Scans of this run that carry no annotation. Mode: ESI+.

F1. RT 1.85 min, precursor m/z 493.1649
          mz    Rel. Int.
     134.032          730
     250.079         1000
     266.075          566
     267.909           50
     335.373           85
     335.411          105
     381.670           44
     423.720           46
     424.265           53
     424.361           48

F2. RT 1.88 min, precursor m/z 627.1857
          mz    Rel. Int.
      57.979           45
     174.038         1000
     224.799           61
     242.264           48
     271.863           66
     325.087          166
     335.400           89
     349.019           47
     467.903           55

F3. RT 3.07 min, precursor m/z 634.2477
          mz    Rel. Int.
     107.120           21
     161.060           39
     271.795           33
     276.122         1000
     335.314           60
     335.355           35
     424.067           29
     472.197          260
     634.244          105

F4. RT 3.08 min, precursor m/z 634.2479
          mz    Rel. Int.
     161.060           31
     276.123         1000
     276.154           48
     335.346           74
     343.913           28
     424.102           31
     472.196          358
     576.005           28
     615.856           26
     634.249          125

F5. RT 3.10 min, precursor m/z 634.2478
          mz    Rel. Int.
     116.071           34
     161.059           43
     276.123         1000
     276.156           60
     316.656           43
     335.265           72
     335.308          110
     424.005           57
     472.195          346
     634.246          156

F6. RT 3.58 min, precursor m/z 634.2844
          mz    Rel. Int.
      82.935           77
     111.047           50
     246.148         1000
     276.159           83
     335.263           83
     335.300          153
     335.352           54
     447.078           65
     520.198           72
     634.285          537

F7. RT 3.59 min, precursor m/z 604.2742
          mz    Rel. Int.
      89.088           45
     143.908           43
     160.057           42
     169.015           39
     238.971           48
     246.148         1000
     335.255           70
     335.294          170
     563.966           51
     604.276          505

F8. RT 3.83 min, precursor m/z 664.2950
          mz    Rel. Int.
     276.159         1000
     335.257          113
     390.937           59
     447.352           56
     664.303          232

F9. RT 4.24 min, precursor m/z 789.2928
          mz    Rel. Int.
      99.878           50
     173.857           54
     205.046          249
     301.887           58
     340.969           63
     351.107           57
     522.521           62
     551.030           56
     627.240          215
     789.289         1000

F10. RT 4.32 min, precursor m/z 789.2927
          mz    Rel. Int.
     167.960           36
     203.809           35
     205.047          258
     351.108           57
     365.119           53
     430.018           36
     430.160           40
     443.166           44
     627.237          209
     789.291         1000

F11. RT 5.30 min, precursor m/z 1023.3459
          mz    Rel. Int.
     175.036          243
     335.306          132
     335.343          105
     351.102           66
     746.370           65
     769.270           59
     783.250           60
     797.262          157
     798.269          841
    1023.343         1000

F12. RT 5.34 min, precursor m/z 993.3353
          mz    Rel. Int.
     175.037          138
     205.048           68
     309.802           56
     474.165           58
     647.205           90
     665.223           86
     760.165           60
     797.262          145
     798.271          833
     993.333         1000

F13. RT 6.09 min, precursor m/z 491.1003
          mz    Rel. Int.
     161.059          128
     165.091          367
     191.070          132
     193.085          391
     199.042          193
     215.033          108
     223.042          261
     224.050         1000
     401.069          251
     445.093          136

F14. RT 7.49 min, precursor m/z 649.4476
          mz    Rel. Int.
      59.050           43
     131.107           47
     177.088         1000
     193.119          390
     207.098          576
     223.130          962
     253.140          678
     269.172          101
     299.182           88
     369.223           65

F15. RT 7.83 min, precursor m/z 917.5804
          mz    Rel. Int.
     503.243          208
     551.267          566
     552.278          313
     565.244          287
     579.261          650
     607.254          461
     621.233          184
     639.279         1000
     885.550          385
     917.573          526

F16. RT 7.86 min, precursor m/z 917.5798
          mz    Rel. Int.
     503.243          235
     551.266          557
     552.277          331
     565.244          274
     579.261          598
     607.254          450
     621.236          156
     639.280         1000
     885.550          364
     917.574          483

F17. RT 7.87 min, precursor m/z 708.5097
          mz    Rel. Int.
      57.071           22
     439.202          124
     495.265          909
     551.327         1000
     607.390          942
     663.452          597

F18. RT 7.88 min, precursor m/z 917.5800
          mz    Rel. Int.
     503.243          221
     551.267          637
     552.277          338
     565.244          313
     579.261          662
     606.246          178
     607.254          431
     639.279         1000
     885.550          381
     917.573          537

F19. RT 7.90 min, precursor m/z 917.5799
          mz    Rel. Int.
     503.243          221
     551.267          601
     552.278          344
     565.244          355
     579.261          660
     607.254          457
     621.235          199
     639.280         1000
     885.551          434
     917.574          519

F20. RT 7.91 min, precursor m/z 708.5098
          mz    Rel. Int.
     439.202          133
     495.265          895
     551.327         1000
     607.390          909
     663.452          619

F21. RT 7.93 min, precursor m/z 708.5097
          mz    Rel. Int.
     439.202          122
     495.265          924
     551.327         1000
     607.390          868
     663.452          596

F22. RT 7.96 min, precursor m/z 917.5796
          mz    Rel. Int.
     503.243          202
     551.266          571
     552.276          339
     565.243          306
     579.261          607
     606.246          169
     607.254          410
     639.280         1000
     885.550          379
     917.574          524

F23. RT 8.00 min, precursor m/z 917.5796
          mz    Rel. Int.
     503.243          222
     551.266          567
     552.277          352
     565.243          329
     579.261          643
     606.246          176
     607.254          415
     639.280         1000
     885.550          359
     917.574          509

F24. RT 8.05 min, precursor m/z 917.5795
          mz    Rel. Int.
     503.242          251
     551.266          673
     552.276          346
     565.243          318
     579.261          658
     606.246          180
     607.254          468
     639.280         1000
     885.549          400
     917.574          592

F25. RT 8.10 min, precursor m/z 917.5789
          mz    Rel. Int.
     503.243          201
     551.265          608
     552.275          315
     565.243          318
     579.261          655
     606.245          151
     607.254          421
     639.281         1000
     885.551          405
     917.574          511

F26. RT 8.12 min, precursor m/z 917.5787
          mz    Rel. Int.
     503.242          207
     551.265          634
     552.275          378
     565.243          315
     579.261          632
     606.245          171
     607.253          445
     639.280         1000
     885.550          354
     917.574          502

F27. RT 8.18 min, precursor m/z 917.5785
          mz    Rel. Int.
     503.243          243
     551.265          646
     552.275          355
     565.244          342
     579.260          649
     606.245          165
     607.254          404
     639.280         1000
     885.549          372
     917.574          520

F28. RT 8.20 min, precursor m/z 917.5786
          mz    Rel. Int.
     503.243          240
     551.265          684
     552.276          396
     565.244          334
     579.261          737
     606.246          172
     607.254          457
     639.281         1000
     885.551          371
     917.573          571

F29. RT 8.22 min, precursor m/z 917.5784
          mz    Rel. Int.
     503.244          208
     551.265          717
     552.276          375
     565.244          320
     579.260          666
     606.244          185
     607.254          459
     639.280         1000
     885.550          409
     917.572          468

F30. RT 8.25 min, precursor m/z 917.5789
          mz    Rel. Int.
     503.243          222
     551.265          694
     552.275          354
     565.243          335
     579.260          631
     606.245          183
     607.254          439
     639.280         1000
     885.551          380
     917.573          494

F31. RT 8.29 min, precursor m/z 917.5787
          mz    Rel. Int.
     503.243          226
     551.265          742
     552.275          395
     565.243          319
     579.260          627
     606.245          176
     607.253          446
     639.280         1000
     885.552          370
     917.573          514

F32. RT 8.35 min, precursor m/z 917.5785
          mz    Rel. Int.
     503.244          197
     551.265          714
     552.275          336
     565.244          289
     579.260          613
     606.246          169
     607.254          411
     639.281         1000
     885.549          384
     917.574          515

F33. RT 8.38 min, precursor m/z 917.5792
          mz    Rel. Int.
     503.243          215
     551.265          649
     552.275          384
     565.243          329
     579.261          622
     606.245          159
     607.253          440
     639.280         1000
     885.550          384
     917.574          503

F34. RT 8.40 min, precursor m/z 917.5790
          mz    Rel. Int.
     503.243          217
     551.265          655
     552.276          333
     565.244          313
     579.260          687
     606.248          140
     607.254          442
     639.281         1000
     885.550          394
     917.573          531

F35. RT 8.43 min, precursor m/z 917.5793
          mz    Rel. Int.
     503.243          221
     551.266          652
     552.277          315
     565.244          312
     579.261          623
     606.246          157
     607.254          425
     639.280         1000
     885.551          376
     917.573          498

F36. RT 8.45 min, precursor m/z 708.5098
          mz    Rel. Int.
     439.203          134
     495.265          923
     551.327         1000
     607.390          920
     663.452          609

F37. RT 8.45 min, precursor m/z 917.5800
          mz    Rel. Int.
     503.242          194
     551.266          588
     552.277          314
     565.243          273
     579.261          564
     606.245          166
     607.255          375
     639.279         1000
     885.550          384
     917.573          503

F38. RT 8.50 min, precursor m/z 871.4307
          mz    Rel. Int.
     298.951          184
     313.273          717
     333.150         1000
     335.257          393
     354.976          247
     372.988          571
     407.187          216
     611.217          442
     615.190          276
     633.202          297

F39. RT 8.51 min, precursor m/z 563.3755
          mz    Rel. Int.
     131.106           46
     177.088          993
     193.120          133
     207.098         1000
     223.130          448
     253.140          671
     283.150          240
     299.183           51
     329.193          217
     369.223           57

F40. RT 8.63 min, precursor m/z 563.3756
          mz    Rel. Int.
      83.037           65
     177.088         1000
     193.119          141
     207.099          923
     223.130          420
     253.140          692
     278.894           69
     283.150          216
     329.192          180
     549.701           67

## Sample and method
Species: Chamaemelum nobile
MS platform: Orbitrap Fusion
Sample: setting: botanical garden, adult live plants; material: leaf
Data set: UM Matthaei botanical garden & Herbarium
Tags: Plant peptides
